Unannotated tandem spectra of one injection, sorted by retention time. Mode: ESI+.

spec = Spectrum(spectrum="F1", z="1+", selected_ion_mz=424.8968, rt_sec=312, mass=[55.9251, 90.9767, 100.0352, 111.0963, 128.9531, 163.8712, 176.9932, 198.9411, 220.9346, 288.9221], RelativeIntensity=[442, 9999, 535, 463, 548, 448, 505, 473, 6601, 3178])

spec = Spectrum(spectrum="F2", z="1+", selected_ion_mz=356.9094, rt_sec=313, mass=[90.9767, 91.8891, 220.9346, 288.9223], RelativeIntensity=[9999, 463, 5639, 1935])

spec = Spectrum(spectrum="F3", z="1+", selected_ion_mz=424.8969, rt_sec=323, mass=[64.9779, 80.9480, 85.9550, 90.9767, 145.0295, 159.1849, 168.0939, 201.2159, 220.9347, 239.7589, 244.1648, 280.1808, 288.9220, 383.7705], RelativeIntensity=[409, 597, 496, 9999, 407, 442, 506, 546, 5683, 477, 448, 426, 2303, 492])

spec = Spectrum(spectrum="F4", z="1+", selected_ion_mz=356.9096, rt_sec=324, mass=[80.9480, 88.0328, 90.9767, 91.8892, 126.1698, 164.8098, 220.9347, 288.9220, 319.1752, 353.9352], RelativeIntensity=[482, 519, 9999, 565, 490, 454, 7094, 2019, 458, 430])

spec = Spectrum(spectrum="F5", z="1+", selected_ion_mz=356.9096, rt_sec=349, mass=[67.0528, 90.9767, 112.0070, 151.9315, 216.9507, 220.9347, 269.9588, 288.9222, 326.1624, 355.0993], RelativeIntensity=[438, 9999, 496, 552, 513, 4550, 620, 2190, 545, 512])

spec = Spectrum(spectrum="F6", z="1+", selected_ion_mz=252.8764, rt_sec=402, mass=[69.0702, 87.0442, 184.8894, 185.8897, 212.2374], RelativeIntensity=[561, 491, 9999, 1226, 584])

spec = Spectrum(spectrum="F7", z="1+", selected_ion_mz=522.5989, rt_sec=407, mass=[53.0629, 57.0704, 57.9002, 60.0030, 71.0386, 90.9767, 138.1149, 184.8895, 249.7894, 250.8371, 252.8768, 270.3153, 284.9015, 298.3470, 362.3678, 400.3601, 482.6651, 498.1166, 522.5990], RelativeIntensity=[497, 604, 467, 387, 436, 811, 548, 1236, 521, 640, 1595, 965, 560, 659, 693, 570, 598, 609, 9999])

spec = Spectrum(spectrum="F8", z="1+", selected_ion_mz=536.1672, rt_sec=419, mass=[73.0471, 78.0526, 91.0574, 149.0450, 167.0555, 225.0429, 243.9547, 255.8668, 281.0512, 299.0616, 300.0620, 311.7494, 344.9756, 374.2873], RelativeIntensity=[1412, 595, 2497, 3603, 4492, 1211, 870, 800, 1911, 9999, 2575, 663, 949, 889])

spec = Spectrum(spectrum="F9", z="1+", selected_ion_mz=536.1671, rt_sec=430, mass=[73.0471, 91.0575, 149.0451, 167.0556, 221.0844, 223.0638, 225.0435, 239.0954, 281.0514, 282.0517, 283.0305, 299.0619, 300.0621, 301.0596, 344.9776, 359.0293, 415.0369], RelativeIntensity=[1433, 1966, 3152, 3576, 404, 498, 706, 830, 1886, 446, 734, 9999, 2241, 624, 810, 606, 575])

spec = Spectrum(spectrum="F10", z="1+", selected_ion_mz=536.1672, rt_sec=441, mass=[73.0471, 91.0574, 149.0452, 167.0557, 221.0846, 225.0429, 239.0949, 281.0515, 299.0618, 300.0627, 301.0601, 344.9764, 359.0291, 415.0369], RelativeIntensity=[1338, 2300, 3137, 3977, 448, 462, 1205, 1579, 9999, 1955, 748, 772, 629, 657])

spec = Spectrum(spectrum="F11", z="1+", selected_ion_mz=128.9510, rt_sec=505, mass=[77.9990, 86.0066, 87.0042, 96.0094, 111.9686, 113.9640], RelativeIntensity=[974, 635, 9999, 1086, 507, 7465])

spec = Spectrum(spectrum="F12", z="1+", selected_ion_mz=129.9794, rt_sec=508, mass=[77.9990, 86.0065, 87.0042, 88.0044, 88.0232, 88.9527, 96.0094, 97.0097, 113.9639, 115.9643], RelativeIntensity=[979, 556, 9999, 5649, 1369, 1160, 1085, 2973, 8261, 2405])

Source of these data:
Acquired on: Q Exactive
Run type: blank
Data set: Mono-Colonized GF Reporter Mice
Repository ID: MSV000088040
